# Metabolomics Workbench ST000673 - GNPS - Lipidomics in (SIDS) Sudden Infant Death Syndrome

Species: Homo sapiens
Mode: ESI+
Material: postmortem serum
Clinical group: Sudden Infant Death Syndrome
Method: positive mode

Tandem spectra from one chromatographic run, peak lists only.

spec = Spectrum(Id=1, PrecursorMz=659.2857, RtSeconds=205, mz_array=np.array([221.1390,473.2655,539.2620,553.2446,574.3759,599.2349,599.4491,601.4049,618.1669,659.2910]), intensity_array=np.array([1.0,3.8,2.4,6.2,7.6,1.7,3.4,0.9,6.4,100.0]))

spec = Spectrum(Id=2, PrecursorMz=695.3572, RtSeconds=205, mz_array=np.array([59.0639,293.2062,579.5568,580.5354,677.4423,695.3602]), intensity_array=np.array([7.8,3.6,4.2,40.9,4.1,100.0]))

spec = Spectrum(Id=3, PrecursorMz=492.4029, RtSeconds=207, mz_array=np.array([86.0989,101.1099,102.1280,163.0159,251.0496,297.2776,307.1101,363.1704,419.2321,433.2738,475.2943,492.4016]), intensity_array=np.array([5.1,7.5,100.0,7.9,9.8,4.5,13.8,37.3,25.9,23.0,54.2,73.5]))

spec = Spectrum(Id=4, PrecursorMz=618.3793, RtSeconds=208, mz_array=np.array([88.1135,119.0864,441.3271,500.1474,531.2686,545.1631,558.1721,559.1678,577.2049,583.4844,616.3820,618.3753]), intensity_array=np.array([19.1,0.9,2.7,1.2,2.6,0.8,1.9,8.7,1.2,2.5,1.2,100.0]))

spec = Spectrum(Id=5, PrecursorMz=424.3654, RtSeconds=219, mz_array=np.array([89.0601,133.0850,149.0209,177.1164,239.1485,323.2234,325.2837,407.2854,407.3377]), intensity_array=np.array([12.1,22.0,5.7,4.6,100.0,8.9,6.6,4.6,39.5]))

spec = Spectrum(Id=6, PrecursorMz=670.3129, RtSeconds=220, mz_array=np.array([541.1545,597.2186,653.2805,653.3625,670.3059]), intensity_array=np.array([10.1,21.6,100.0,22.0,22.0]))

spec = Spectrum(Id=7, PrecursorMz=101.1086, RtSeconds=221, mz_array=np.array([55.0592,56.0579,59.0629,60.0482,83.0894,84.0940,101.1091]), intensity_array=np.array([10.6,5.5,57.7,11.0,4.5,9.0,100.0]))

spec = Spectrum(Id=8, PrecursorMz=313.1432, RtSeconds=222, mz_array=np.array([91.0561,121.0292,149.0238,205.0836,239.0737,257.2709,296.2284,313.1455]), intensity_array=np.array([89.8,7.4,100.0,42.7,6.6,8.9,4.2,40.9]))

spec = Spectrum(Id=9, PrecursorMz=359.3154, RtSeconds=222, mz_array=np.array([88.1119,153.0634,234.9177,341.3179,342.0968,342.2024,342.3134,359.3110]), intensity_array=np.array([8.6,13.5,7.5,11.2,100.0,4.5,6.8,63.3]))

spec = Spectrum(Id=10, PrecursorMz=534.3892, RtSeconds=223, mz_array=np.array([87.0644,88.0775,88.1142,397.0399,429.3787,439.0976,439.1287,439.1523,447.3719,447.4000,534.3879]), intensity_array=np.array([5.3,5.4,44.8,36.7,3.0,12.0,9.0,3.0,18.2,12.1,100.0]))

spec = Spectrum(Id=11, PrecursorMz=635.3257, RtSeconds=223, mz_array=np.array([163.1217,215.1403,271.2091,279.1169,305.0461,361.0910,467.1398,500.1607,523.1979,531.0560,573.1782,579.2590,618.1830,635.3234]), intensity_array=np.array([1.2,1.4,5.8,3.7,1.7,1.8,7.9,4.3,12.1,2.2,2.7,26.0,8.7,100.0]))

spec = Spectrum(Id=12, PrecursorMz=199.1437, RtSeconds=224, mz_array=np.array([54.9883,56.9637,57.9383,57.9413,74.0978,84.0786,85.9461,97.0981,97.9923,98.9758,99.0116,100.0768,113.9840,115.0510,115.0869,116.9492,140.0019,140.0491,157.0940,157.9556,157.9756,158.0135,180.9789,181.0276,181.1235,199.1431]), intensity_array=np.array([6.5,3.1,3.6,3.1,6.6,3.8,9.2,3.3,6.5,76.5,4.9,9.8,9.7,8.3,3.5,3.6,34.3,7.8,42.8,4.2,62.4,53.0,14.8,10.0,3.3,100.0]))

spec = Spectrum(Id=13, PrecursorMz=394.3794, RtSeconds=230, mz_array=np.array([59.0635,84.0838,133.0867,149.0233,150.0249,151.0311,152.0309,169.0399,195.1239,281.1670,282.1652,311.1675,376.3306,377.2683,377.3239,394.3772]), intensity_array=np.array([100.0,8.1,8.5,17.5,17.6,29.2,14.6,7.7,26.7,11.6,21.5,13.0,15.3,5.7,62.0,59.9]))

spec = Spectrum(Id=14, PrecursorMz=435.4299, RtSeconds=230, mz_array=np.array([83.0880,88.1096,88.1166,100.1132,221.1492,352.1684,352.1876,352.2054,400.3196,417.3731,418.1561,418.2202,435.4347]), intensity_array=np.array([21.8,9.6,8.6,100.0,16.9,12.8,12.8,4.3,27.4,60.5,14.0,18.6,77.1]))

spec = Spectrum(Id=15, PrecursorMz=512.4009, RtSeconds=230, mz_array=np.array([83.0870,88.1119,89.0611,113.0600,133.0863,177.1104,221.1387,283.1704,305.3195,327.2012,335.3367,361.3053,379.3551,389.3401,391.3492,403.3483,407.3432,421.3666,433.3714,435.3501,449.3560,459.3399,467.3667,477.3534,477.3885,477.4872,495.3629,495.3877]), intensity_array=np.array([4.6,4.7,11.5,6.4,23.3,17.6,4.7,4.2,4.4,100.0,5.8,4.8,30.5,6.2,8.7,6.3,8.3,50.4,13.8,11.6,24.0,5.4,26.9,20.6,11.0,5.5,33.0,32.9]))

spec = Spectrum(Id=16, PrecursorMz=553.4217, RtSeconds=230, mz_array=np.array([59.0690,184.0761,255.2302,273.2502,489.4662,507.4714,517.4582,535.4743,553.4185]), intensity_array=np.array([3.6,1.4,10.7,12.8,4.6,9.3,18.8,12.0,100.0]))

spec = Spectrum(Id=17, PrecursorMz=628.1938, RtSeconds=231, mz_array=np.array([207.0310,223.0639,267.0000,281.0508,297.0831,341.0172,355.0690,371.1013,389.1075,429.0891,445.1200,593.1548,611.1729,628.1948]), intensity_array=np.array([6.1,21.7,17.5,19.4,7.9,18.1,83.0,100.0,4.3,8.4,23.9,5.9,4.9,66.7]))

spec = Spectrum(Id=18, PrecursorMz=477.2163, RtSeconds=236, mz_array=np.array([59.0632,117.0093,128.9528,147.0211,165.0310,183.0412,229.0012,250.1769,361.0955,370.9423,379.1081,417.1544,435.1672,445.3594,459.4185,460.2820,477.2184]), intensity_array=np.array([4.9,5.6,4.3,6.1,10.2,23.6,51.7,4.7,10.7,6.3,13.0,13.0,100.0,6.7,4.4,10.3,75.6]))

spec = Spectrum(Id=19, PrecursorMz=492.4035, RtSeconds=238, mz_array=np.array([100.1133,102.1283,251.0473,307.1098,363.1717,419.2357,475.2986,492.4024]), intensity_array=np.array([5.8,100.0,4.8,8.6,25.3,15.9,33.5,80.2]))

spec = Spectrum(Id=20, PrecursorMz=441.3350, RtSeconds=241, mz_array=np.array([88.1135,258.9658,315.1585,381.2274,383.3057,400.3008,406.3739,423.2238,424.3556,424.3788,441.3355]), intensity_array=np.array([1.0,1.1,2.5,5.5,19.6,2.8,4.2,1.4,7.2,17.4,100.0]))

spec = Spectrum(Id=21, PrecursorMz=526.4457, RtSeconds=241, mz_array=np.array([88.0754,88.1144,89.0616,103.0439,133.0686,133.0880,175.1015,177.1118,185.0729,233.2208,235.1176,283.1690,327.2027,341.1790,375.2481,459.3866,473.4274,473.4561,485.3744,491.4449,509.1798,509.2722,509.3614,509.4151,509.4497,526.4409]), intensity_array=np.array([2.5,43.2,3.3,3.6,4.0,9.1,3.5,4.7,3.6,2.7,6.7,4.4,9.5,39.5,15.3,11.3,34.3,3.8,3.9,39.8,7.9,4.0,19.8,8.9,30.7,100.0]))

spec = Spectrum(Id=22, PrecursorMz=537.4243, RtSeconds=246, mz_array=np.array([59.0636,282.0512,337.2018,477.3259,520.1332,537.4258]), intensity_array=np.array([15.7,1.0,1.4,4.4,0.7,100.0]))

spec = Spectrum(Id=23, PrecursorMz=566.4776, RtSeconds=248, mz_array=np.array([88.1138,369.3504,479.3708,548.3771]), intensity_array=np.array([19.9,100.0,5.6,4.0]))

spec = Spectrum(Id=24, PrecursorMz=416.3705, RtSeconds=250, mz_array=np.array([59.0663,88.1135,107.0521,129.0600,133.0989,135.0784,147.1118,184.0692,191.1407,193.1268,199.0717,239.2341,247.2063,249.1866,255.1969,283.1634,287.1631,299.1691,303.1492,343.2239,343.2475,399.2488,399.3312]), intensity_array=np.array([10.8,40.0,4.2,7.7,4.7,22.6,5.7,4.6,17.6,11.3,12.2,4.2,9.2,11.7,9.0,9.5,22.5,11.7,7.8,21.1,5.0,100.0,63.2]))

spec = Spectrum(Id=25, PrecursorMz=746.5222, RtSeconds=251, mz_array=np.array([163.1114,219.1740,220.1775,729.4647]), intensity_array=np.array([5.5,100.0,47.9,24.6]))

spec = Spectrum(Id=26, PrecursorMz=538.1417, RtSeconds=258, mz_array=np.array([207.0326,223.0622,281.0502,297.0830,299.0603,503.1013,521.1194,538.1435]), intensity_array=np.array([42.2,100.0,88.5,11.6,15.6,5.4,45.5,35.2]))

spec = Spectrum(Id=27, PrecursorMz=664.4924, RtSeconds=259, mz_array=np.array([88.1118,149.0229,175.0953,184.0761,274.1715,429.3705,451.2076,451.2314,516.7937,565.3953,577.4231,602.4385,608.3909,623.4095,629.5185,647.3838,647.4196,647.4471,664.4906]), intensity_array=np.array([12.4,1.9,1.2,0.9,1.1,2.5,1.4,1.7,0.5,1.6,0.5,1.1,2.2,2.3,2.3,6.9,5.6,3.6,100.0]))

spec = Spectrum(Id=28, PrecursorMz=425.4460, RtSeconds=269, mz_array=np.array([88.0770,88.1133,425.4441]), intensity_array=np.array([14.2,100.0,29.9]))

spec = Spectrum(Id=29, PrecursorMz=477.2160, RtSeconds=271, mz_array=np.array([213.1640,215.1433,223.0522,243.1742,271.2061,279.1150,305.0335,335.1771,361.0965,417.1588,477.2171]), intensity_array=np.array([4.8,13.8,19.8,4.6,20.0,30.5,16.6,57.1,41.7,100.0,8.3]))

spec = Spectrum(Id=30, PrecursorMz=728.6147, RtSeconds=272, mz_array=np.array([149.0228,167.0321,279.1544,391.2831,728.6108]), intensity_array=np.array([22.4,12.0,8.8,100.0,4.5]))

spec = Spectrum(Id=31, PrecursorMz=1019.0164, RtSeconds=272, mz_array=np.array([343.3447,344.3504,680.4036,680.6661,681.6518,681.6833,1019.0046]), intensity_array=np.array([4.9,100.0,5.5,5.5,10.7,97.5,26.5]))

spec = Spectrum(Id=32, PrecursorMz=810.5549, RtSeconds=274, mz_array=np.array([124.9989,184.0723,189.0692,190.1614,321.3139,338.3438,389.2637,394.3988,417.1495,417.1670,473.3130,592.3229,621.3161,621.4653,621.4899,621.5142,625.5222,638.3528,696.4935,750.4620,751.4802,754.5002,766.2911,792.5988,802.0342]), intensity_array=np.array([5.3,100.0,4.2,10.3,10.6,97.6,4.0,11.1,6.9,12.4,20.2,4.9,8.8,4.6,21.9,5.5,7.6,5.1,5.4,18.1,4.2,19.5,4.2,5.7,4.3]))

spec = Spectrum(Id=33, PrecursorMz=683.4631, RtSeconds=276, mz_array=np.array([510.1858,511.1953,566.2523,567.2544,622.3119,623.3157,683.4641]), intensity_array=np.array([7.3,10.0,7.6,8.4,13.7,100.0,11.0]))

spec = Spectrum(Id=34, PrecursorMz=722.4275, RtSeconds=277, mz_array=np.array([102.1286,509.1838,565.2471,621.3107,722.4252]), intensity_array=np.array([22.1,6.8,4.8,87.8,100.0]))

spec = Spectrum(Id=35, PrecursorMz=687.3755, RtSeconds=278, mz_array=np.array([627.3187,645.3032,646.3017]), intensity_array=np.array([100.0,17.4,70.8]))

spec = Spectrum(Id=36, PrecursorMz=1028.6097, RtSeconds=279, mz_array=np.array([565.2500,621.3091,638.3361,1028.6110]), intensity_array=np.array([6.7,100.0,41.9,13.1]))

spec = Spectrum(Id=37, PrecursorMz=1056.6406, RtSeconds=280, mz_array=np.array([509.1895,565.2494,621.3104,638.3364,1056.6510]), intensity_array=np.array([5.2,8.4,100.0,37.6,13.5]))

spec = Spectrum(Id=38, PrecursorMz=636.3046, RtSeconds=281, mz_array=np.array([501.1429,509.1830,565.2435,618.1712,619.1805,619.2752,619.3020,621.3109]), intensity_array=np.array([12.6,28.3,44.7,4.7,18.7,12.5,48.4,100.0]))

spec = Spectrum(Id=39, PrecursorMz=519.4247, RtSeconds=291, mz_array=np.array([59.0656,88.1163,100.1125,101.1117,129.1019,129.1339,167.0323,177.0504,219.1736,220.1783,282.2722,283.2867,385.2982,413.2736,420.3152,431.3448,432.3596,433.2640,433.3316,436.2408,459.1974,459.2987,459.3659,460.2581,501.3279,501.3452,502.3396,519.4221]), intensity_array=np.array([2.1,3.6,25.9,7.0,3.6,2.2,2.0,2.1,4.4,4.1,3.9,3.2,2.3,19.6,3.2,4.0,3.2,3.2,3.2,6.4,1.7,3.7,2.1,2.5,4.3,2.6,3.5,100.0]))

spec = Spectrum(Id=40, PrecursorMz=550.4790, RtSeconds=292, mz_array=np.array([88.1139,100.1129,132.1390,165.0906,184.0807,317.1048,378.4005,429.3673,429.3889,490.2534,497.4294,507.3916,509.2230,515.4244,515.4526,532.4128,533.2957,533.3917,533.4522,533.4835,548.7278,550.4818]), intensity_array=np.array([38.9,1.7,5.4,9.8,1.6,2.1,3.7,4.9,1.8,4.9,4.6,3.8,1.9,2.7,2.6,5.4,1.6,4.2,1.6,2.0,2.5,100.0]))

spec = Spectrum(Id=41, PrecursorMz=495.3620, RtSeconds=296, mz_array=np.array([125.0583,153.0569,193.1196,375.3305,413.2459,413.2671,419.3518,435.3564,449.3668,495.3680]), intensity_array=np.array([4.9,25.6,3.1,5.8,6.9,48.2,62.5,14.1,3.2,100.0]))

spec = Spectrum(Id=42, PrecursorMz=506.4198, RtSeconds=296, mz_array=np.array([74.0981,88.0797,88.1137,433.2689,446.3455,446.3683,448.4086,489.3444,506.4209]), intensity_array=np.array([6.3,4.8,85.5,4.6,6.2,3.9,4.7,19.0,100.0]))

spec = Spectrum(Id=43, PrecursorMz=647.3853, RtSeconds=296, mz_array=np.array([184.0743,647.3900]), intensity_array=np.array([14.2,100.0]))

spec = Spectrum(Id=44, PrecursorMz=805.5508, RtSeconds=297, mz_array=np.array([184.0751,219.1765,334.1707,352.1842,413.2640,414.2607,415.2970,552.3420,770.5295,788.4719,788.5179,788.5395,805.5482]), intensity_array=np.array([2.6,5.8,5.3,1.8,11.9,25.8,6.0,2.3,10.8,10.9,24.2,2.7,100.0]))

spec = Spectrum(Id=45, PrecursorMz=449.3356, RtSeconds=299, mz_array=np.array([59.0623,350.3421,414.3614,431.4007,449.3421]), intensity_array=np.array([67.9,8.5,6.7,33.1,100.0]))

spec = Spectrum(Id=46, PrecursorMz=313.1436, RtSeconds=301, mz_array=np.array([91.0554,149.0226,205.0856,313.1458]), intensity_array=np.array([75.3,100.0,36.5,48.7]))

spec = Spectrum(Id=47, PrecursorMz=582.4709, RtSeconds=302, mz_array=np.array([69.0765,88.0742,88.1119,413.3249,416.8889,431.3419,467.3953,547.3937,547.4730,547.4961,565.3733,565.3951,565.4190,582.4760]), intensity_array=np.array([8.0,11.3,79.1,48.9,4.9,100.0,15.6,5.6,5.6,5.6,34.3,5.7,28.6,98.7]))

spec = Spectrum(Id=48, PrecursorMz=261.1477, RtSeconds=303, mz_array=np.array([98.9764,99.9825,123.0849,131.0824,139.9981,158.9945,159.0312,159.9957,160.0318,200.9731,201.0698,219.1397,244.1260,244.1552,261.1501]), intensity_array=np.array([100.0,43.2,16.0,5.5,56.8,71.4,24.2,54.7,36.4,27.2,13.6,7.1,7.5,30.0,31.0]))

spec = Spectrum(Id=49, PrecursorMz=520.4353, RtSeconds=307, mz_array=np.array([88.0778,88.1135,351.2793,503.3040,520.4370]), intensity_array=np.array([3.5,80.7,5.5,6.5,100.0]))

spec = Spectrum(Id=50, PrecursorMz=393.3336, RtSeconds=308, mz_array=np.array([71.0875,72.0939,109.1002,149.0238,150.0264,151.0280,151.1522,167.0355,168.0388,169.0416,280.1612,281.1594,375.3629,393.3319]), intensity_array=np.array([5.6,5.8,2.5,57.0,56.5,43.8,2.6,7.4,10.4,11.9,9.6,10.5,12.1,100.0]))

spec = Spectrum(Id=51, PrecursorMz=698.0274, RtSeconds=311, mz_array=np.array([514.4575,515.4611,638.1597,638.4493,639.4526,698.0205]), intensity_array=np.array([59.6,55.8,6.3,78.8,100.0,11.3]))
